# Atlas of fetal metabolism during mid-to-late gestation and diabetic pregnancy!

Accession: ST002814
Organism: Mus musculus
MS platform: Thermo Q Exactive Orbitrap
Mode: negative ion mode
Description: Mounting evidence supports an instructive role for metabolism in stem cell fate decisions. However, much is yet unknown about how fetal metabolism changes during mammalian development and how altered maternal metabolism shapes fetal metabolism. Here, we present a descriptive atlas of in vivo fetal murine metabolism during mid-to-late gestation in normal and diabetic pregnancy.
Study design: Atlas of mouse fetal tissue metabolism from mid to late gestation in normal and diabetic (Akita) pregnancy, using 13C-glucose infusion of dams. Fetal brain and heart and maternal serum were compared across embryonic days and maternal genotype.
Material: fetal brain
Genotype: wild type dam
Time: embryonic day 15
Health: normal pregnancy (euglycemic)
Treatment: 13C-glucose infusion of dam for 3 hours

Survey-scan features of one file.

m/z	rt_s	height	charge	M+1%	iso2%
400.0905	226	6.6e4	-	-	-
166.0088	226	5.9e4	-	-	-
182.9738	226	3.1e4	-	-	-
182.9306	226	2.6e4	-	-	-
184.9518	226	2.6e4	-	-	-
407.1096	226	2.5e4	-	-	-
182.9458	226	2.3e4	-	-	-
174.0547	226	2.3e4	-	-	-
371.0371	226	2.1e4	-	-	-
378.0101	226	2.1e4	-	-	-
122.0232	226	1.9e4	-	-	-
400.9960	226	1.7e4	-	-	-
148.0060	226	1.6e4	-	-	-
166.0016	226	1.6e4	-	-	-
212.0531	226	1.2e4	-	-	-
187.9986	229	8.8e4	-	-	-
165.9606	229	6.9e4	-	-	-
166.0240	229	5.2e4	-	-	-
170.0192	229	4.1e4	-	-	-
417.9594	229	3.2e4	-	-	-
306.0258	229	2.5e4	-	-	-
166.0261	229	2.1e4	-	-	-
443.9557	229	2.0e4	-	-	-
489.1010	229	2.0e4	-	-	-
355.0244	229	2.0e4	-	-	-
184.9683	229	1.8e4	-	-	-
227.9912	229	1.6e4	-	-	-
301.0715	229	1.6e4	-	-	-
355.0605	229	1.4e4	-	-	-
190.0167	232	1.5e5	-	-	-
377.1046	232	7.3e4	-	-	-
340.9821	232	2.3e4	-	-	-
72.9916	232	2.1e4	-	-	-
357.0963	232	2.0e4	-	-	-
461.9662	232	1.8e4	-	-	-
409.1282	232	1.6e4	-	-	-
163.0600	232	1.1e4	-	-	-
79.9555	236	9.0e4	-	-	-
166.0096	236	5.8e4	-	-	-
167.0161	236	5.1e4	-	-	-
193.0269	236	2.7e4	-	-	-
386.0389	236	2.3e4	-	-	-
402.1521	236	1.8e4	-	-	-
182.9545	239	8.4e4	-	-	-
142.0495	239	6.8e4	-	-	-
181.0258	239	5.6e4	-	-	-
400.1601	239	5.4e4	-	-	-
88.9991	239	5.1e4	-	-	-
165.9961	239	4.5e4	-	-	-
379.1710	239	4.0e4	-	-	-
392.1373	239	3.7e4	-	-	-
327.0841	239	2.7e4	-	-	-
415.1382	239	1.8e4	-	-	-
179.0102	239	1.7e4	-	-	-
208.0603	239	1.6e4	-	-	-
339.9820	242	1.7e5	-	-	-
216.0867	242	7.9e4	-	-	-
199.0375	242	6.5e4	-	-	-
203.0314	242	3.8e4	-	-	-
74.0229	242	3.0e4	-	-	-
353.1141	242	2.7e4	-	-	-
462.1719	242	2.5e4	-	-	-
165.9876	242	2.1e4	-	-	-
298.1052	242	1.8e4	-	-	-
114.0182	242	1.6e4	-	-	-
224.0916	242	1.3e4	-	-	-
178.0166	245	2.0e5	-	-	-
91.0381	245	9.1e4	-	-	-
147.0437	245	9.0e4	-	-	-
411.1078	245	6.8e4	-	-	-
296.0990	245	6.7e4	-	-	-
105.0452	245	5.0e4	-	-	-
164.0567	245	4.9e4	-	-	-
165.9926	245	4.4e4	-	-	-
164.0469	245	3.9e4	-	-	-
292.1395	245	3.8e4	-	-	-
164.0924	245	3.5e4	-	-	-
165.0676	245	2.8e4	-	-	-
100.0025	245	2.7e4	-	-	-
340.0328	245	2.5e4	-	-	-
148.0601	245	2.4e4	-	-	-
250.0746	245	2.4e4	-	-	-
351.1312	245	2.3e4	-	-	-
183.0414	248	1.4e5	-	-	-
243.0613	248	1.0e5	-	-	-
412.1028	248	7.1e4	-	-	-
408.1399	248	5.9e4	-	-	-
166.0393	248	5.4e4	-	-	-
279.0672	248	5.2e4	-	-	-
425.1190	248	4.6e4	-	-	-
224.0820	248	2.8e4	-	-	-
341.9883	248	2.8e4	-	-	-
182.9293	248	2.7e4	-	-	-
166.9560	248	2.6e4	-	-	-
110.0233	248	2.3e4	-	-	-
181.1139	248	2.0e4	-	-	-
355.0969	248	2.0e4	-	-	-
262.1440	248	1.9e4	-	-	-
124.0058	248	1.6e4	-	-	-
182.9877	251	9.7e4	-	-	-
